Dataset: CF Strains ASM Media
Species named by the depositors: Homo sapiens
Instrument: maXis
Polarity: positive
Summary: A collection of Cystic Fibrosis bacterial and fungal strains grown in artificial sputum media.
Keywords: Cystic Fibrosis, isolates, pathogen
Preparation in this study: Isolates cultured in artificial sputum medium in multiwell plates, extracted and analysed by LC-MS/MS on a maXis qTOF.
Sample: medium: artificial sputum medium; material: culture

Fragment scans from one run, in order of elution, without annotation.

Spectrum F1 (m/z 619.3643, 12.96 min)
msms = {264.272: 13, 307.961: 17, 333.953: 13, 411.148: 13, 413.971: 15, 415.974: 15, 425.160: 14, 457.982: 22, 477.984: 19, 478.970: 12, 495.995: 12, 538.377: 15, 540.007: 18, 551.720: 13, 558.020: 16, 573.350: 13, 573.431: 14, 575.370: 13, 606.326: 14, 617.466: 15, 617.587: 12, 619.364: 100}

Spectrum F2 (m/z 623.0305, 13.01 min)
msms = {148.051: 41, 159.121: 38, 178.903: 37, 211.053: 43, 211.105: 56, 243.944: 49, 264.271: 72, 282.284: 77, 319.010: 38, 342.193: 38, 368.292: 45, 373.969: 37, 393.973: 65, 413.991: 38, 455.338: 37, 477.980: 47, 540.001: 100, 541.005: 50, 619.362: 66, 620.376: 92, 620.433: 41, 623.036: 79}

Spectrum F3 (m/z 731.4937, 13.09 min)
msms = {87.049: 5, 90.978: 5, 184.076: 13, 281.133: 5, 288.933: 5, 371.302: 5, 392.877: 5, 417.406: 5, 450.770: 5, 498.915: 5, 504.289: 5, 663.450: 7, 664.474: 5, 665.476: 5, 684.991: 5, 685.435: 17, 686.438: 82, 687.443: 100, 688.304: 8, 688.447: 27, 689.438: 5, 704.440: 7}

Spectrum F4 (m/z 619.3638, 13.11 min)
msms = {158.963: 21, 169.159: 19, 181.835: 20, 189.114: 19, 252.270: 20, 264.272: 46, 287.953: 18, 338.339: 17, 354.956: 20, 357.147: 17, 392.203: 18, 393.963: 17, 413.977: 23, 436.064: 20, 457.972: 17, 475.999: 25, 477.359: 17, 495.998: 28, 540.010: 41, 615.428: 18, 616.581: 35, 619.365: 100}

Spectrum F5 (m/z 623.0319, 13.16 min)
msms = {123.036: 24, 216.922: 34, 218.915: 26, 226.949: 37, 264.265: 33, 265.300: 23, 283.280: 29, 289.948: 21, 339.342: 20, 393.970: 41, 419.988: 21, 455.989: 24, 457.974: 28, 473.008: 22, 475.990: 42, 477.991: 33, 506.459: 21, 540.003: 100, 540.994: 28, 558.010: 37, 589.993: 22, 623.035: 84}

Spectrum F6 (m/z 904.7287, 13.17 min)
msms = {86.969: 7, 124.086: 20, 135.000: 6, 164.922: 7, 189.122: 7, 226.951: 10, 242.284: 100, 242.923: 6, 243.287: 13, 247.165: 64, 316.087: 6, 352.892: 6, 362.925: 7, 379.911: 8, 481.917: 6, 551.327: 12, 552.327: 7, 553.335: 7, 607.385: 10, 663.454: 14, 664.461: 10, 690.353: 6}

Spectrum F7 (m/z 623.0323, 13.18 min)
msms = {124.121: 30, 129.114: 30, 145.997: 39, 191.027: 35, 212.995: 34, 216.920: 39, 218.922: 30, 226.952: 57, 232.979: 33, 264.268: 42, 269.934: 31, 275.931: 30, 371.162: 31, 379.911: 30, 409.840: 34, 457.990: 40, 477.987: 65, 540.007: 61, 540.995: 35, 558.033: 32, 620.364: 51, 623.032: 100}

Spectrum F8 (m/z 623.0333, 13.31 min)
msms = {265.274: 19, 274.938: 10, 289.937: 11, 290.932: 11, 324.293: 12, 331.948: 18, 352.941: 22, 354.942: 12, 393.974: 33, 413.978: 17, 415.977: 12, 455.986: 21, 457.978: 12, 475.991: 20, 477.005: 11, 477.988: 54, 540.006: 100, 540.999: 18, 558.015: 23, 559.027: 12, 602.017: 16, 623.031: 83}

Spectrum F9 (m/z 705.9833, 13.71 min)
msms = {148.960: 8, 239.039: 6, 373.034: 8, 463.823: 6, 520.310: 6, 521.775: 7, 536.476: 5, 562.325: 6, 567.863: 5, 589.511: 8, 601.736: 7, 607.137: 6, 613.758: 5, 614.802: 6, 618.749: 6, 622.035: 11, 637.524: 5, 644.011: 100, 645.013: 19, 646.020: 6, 671.730: 10, 705.983: 9}
